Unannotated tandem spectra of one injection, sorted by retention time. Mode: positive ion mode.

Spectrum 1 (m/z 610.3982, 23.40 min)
453.217   1.000 | 327.077   0.607 | 579.357   0.554 | 355.068   0.127 | 239.094   0.069 | 299.059   0.057 | 283.261   0.055 | 85.100   0.047 | 71.085   0.044 | 167.054   0.038 | 418.993   0.027 | 285.009   0.026 | 91.057   0.025 | 373.078   0.025 | 303.021   0.020 | 547.558   0.018 | 378.743   0.014 | 285.185   0.013 | 433.926   0.013 | 309.661   0.013 | 409.994   0.013 | 83.047   0.013 | 356.216   0.013 | 439.329   0.013 | 280.146   0.012 | 149.157   0.012 | 174.810   0.012 | 137.994   0.012

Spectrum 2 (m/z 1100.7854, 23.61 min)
1100.787   1.000 | 987.701   0.136 | 580.363   0.123 | 467.283   0.059 | 899.489   0.056 | 750.926   0.056 | 486.019   0.056 | 72.988   0.052 | 988.702   0.039 | 1072.799   0.039 | 815.928   0.039 | 971.910   0.038 | 221.756   0.037 | 863.873   0.037 | 823.098   0.037 | 117.921   0.035 | 478.108   0.035 | 137.997   0.034 | 766.966   0.034 | 183.852   0.034 | 458.114   0.033 | 297.035   0.033 | 135.998   0.030 | 129.135   0.030 | 191.185   0.030 | 88.000   0.028

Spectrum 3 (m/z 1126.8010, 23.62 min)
1126.803   1.000 | 580.363   0.114 | 1013.723   0.099 | 467.288   0.069 | 804.479   0.053 | 649.386   0.052 | 1014.725   0.045 | 267.077   0.045 | 428.511   0.042 | 195.013   0.034 | 805.485   0.032 | 753.251   0.031 | 370.104   0.030 | 1032.966   0.030 | 803.285   0.030 | 821.324   0.029 | 510.727   0.029 | 974.013   0.029 | 141.096   0.028 | 95.007   0.028 | 153.128   0.028 | 67.910   0.028 | 721.171   0.027 | 171.161   0.027 | 113.144   0.026 | 348.903   0.026 | 103.095   0.026 | 408.253   0.025

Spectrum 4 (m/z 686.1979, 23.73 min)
361.025   1.000 | 359.027   0.874 | 360.028   0.495 | 239.094   0.450 | 91.057   0.418 | 167.055   0.378 | 357.066   0.289 | 225.042   0.275 | 355.069   0.242 | 299.060   0.221 | 241.091   0.165 | 240.094   0.139 | 356.069   0.135 | 301.058   0.125 | 431.085   0.122 | 114.073   0.096 | 420.992   0.092 | 149.044   0.092 | 227.039   0.089 | 300.061   0.083 | 169.051   0.075 | 285.008   0.074 | 429.086   0.071 | 303.019   0.071 | 375.077   0.069 | 227.021   0.067 | 226.042   0.067 | 373.079   0.057

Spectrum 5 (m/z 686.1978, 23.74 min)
361.025   1.000 | 359.027   0.866 | 360.028   0.522 | 239.094   0.495 | 91.057   0.456 | 167.055   0.380 | 357.067   0.296 | 225.042   0.262 | 355.068   0.248 | 299.061   0.225 | 241.091   0.165 | 240.095   0.153 | 301.059   0.145 | 431.085   0.130 | 356.070   0.129 | 114.073   0.103 | 149.044   0.096 | 420.992   0.095 | 300.062   0.086 | 285.009   0.085 | 227.040   0.081 | 169.051   0.074 | 221.083   0.072 | 375.078   0.065 | 227.021   0.064 | 303.020   0.063 | 168.055   0.061 | 223.063   0.058

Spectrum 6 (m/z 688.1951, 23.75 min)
361.025   1.000 | 362.025   0.459 | 363.023   0.439 | 91.057   0.420 | 360.027   0.408 | 239.094   0.338 | 357.067   0.325 | 359.028   0.325 | 167.055   0.291 | 241.091   0.280 | 301.058   0.195 | 225.043   0.172 | 240.094   0.170 | 227.040   0.157 | 169.051   0.141 | 359.067   0.135 | 356.068   0.129 | 226.042   0.119 | 299.060   0.112 | 358.067   0.111 | 431.084   0.100 | 114.073   0.097 | 420.990   0.095 | 300.060   0.094 | 287.008   0.091 | 355.071   0.091 | 168.054   0.087 | 93.053   0.077

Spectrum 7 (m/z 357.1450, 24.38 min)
357.147   1.000 | 297.093   0.195 | 159.064   0.049 | 327.175   0.025 | 237.072   0.015 | 275.109   0.011 | 205.891   0.010 | 218.920   0.009 | 149.907   0.009 | 184.138   0.009 | 106.011   0.009 | 164.921   0.009 | 87.018   0.008 | 144.101   0.008 | 154.046   0.008 | 68.005   0.008 | 76.038   0.008 | 107.031   0.008

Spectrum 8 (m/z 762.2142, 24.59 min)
301.058   1.000 | 299.061   0.845 | 167.055   0.750 | 361.025   0.738 | 300.061   0.562 | 91.057   0.441 | 359.028   0.359 | 239.094   0.352 | 360.027   0.351 | 363.024   0.302 | 241.091   0.296 | 302.059   0.290 | 362.025   0.282 | 417.034   0.250 | 169.051   0.250 | 303.056   0.218 | 225.042   0.208 | 357.068   0.203 | 168.054   0.193 | 346.971   0.192 | 240.095   0.173 | 227.039   0.140 | 419.029   0.115 | 149.044   0.115 | 226.042   0.107 | 418.033   0.107 | 114.073   0.093 | 93.054   0.089

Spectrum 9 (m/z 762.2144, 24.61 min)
301.058   1.000 | 299.060   0.818 | 361.025   0.783 | 167.055   0.771 | 300.061   0.577 | 91.057   0.445 | 239.095   0.385 | 360.026   0.368 | 359.025   0.354 | 363.023   0.349 | 241.091   0.333 | 169.051   0.281 | 362.024   0.268 | 302.059   0.258 | 168.054   0.247 | 303.054   0.237 | 225.043   0.219 | 417.033   0.218 | 357.068   0.202 | 227.039   0.193 | 149.044   0.171 | 346.971   0.164 | 240.094   0.148 | 355.068   0.133 | 226.043   0.112 | 345.977   0.109 | 419.031   0.108 | 356.066   0.103

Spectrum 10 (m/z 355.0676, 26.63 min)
91.057   1.000 | 285.008   0.645 | 355.068   0.626 | 303.018   0.470 | 286.988   0.288 | 268.977   0.246 | 114.073   0.087 | 109.068   0.072 | 304.999   0.067 | 339.039   0.040 | 101.961   0.038 | 317.065   0.038 | 146.059   0.036 | 170.066   0.033 | 57.069   0.033 | 73.047   0.033 | 158.074   0.030 | 57.927   0.029

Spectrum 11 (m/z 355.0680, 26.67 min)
91.057   1.000 | 355.069   0.695 | 285.009   0.663 | 303.019   0.533 | 268.977   0.291 | 286.989   0.183 | 114.074   0.088 | 305.000   0.050 | 301.844   0.032 | 108.850   0.031 | 307.293   0.031 | 117.858   0.030 | 165.174   0.028 | 61.932   0.027

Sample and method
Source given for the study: environmental samples
Instrument: LTQ Orbitrap Elite
Study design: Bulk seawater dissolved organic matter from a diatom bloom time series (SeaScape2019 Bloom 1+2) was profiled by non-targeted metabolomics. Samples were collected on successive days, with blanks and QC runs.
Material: bulk seawater dissolved organic matter
Extract: solid phase extraction, PPL 200 mg
Title: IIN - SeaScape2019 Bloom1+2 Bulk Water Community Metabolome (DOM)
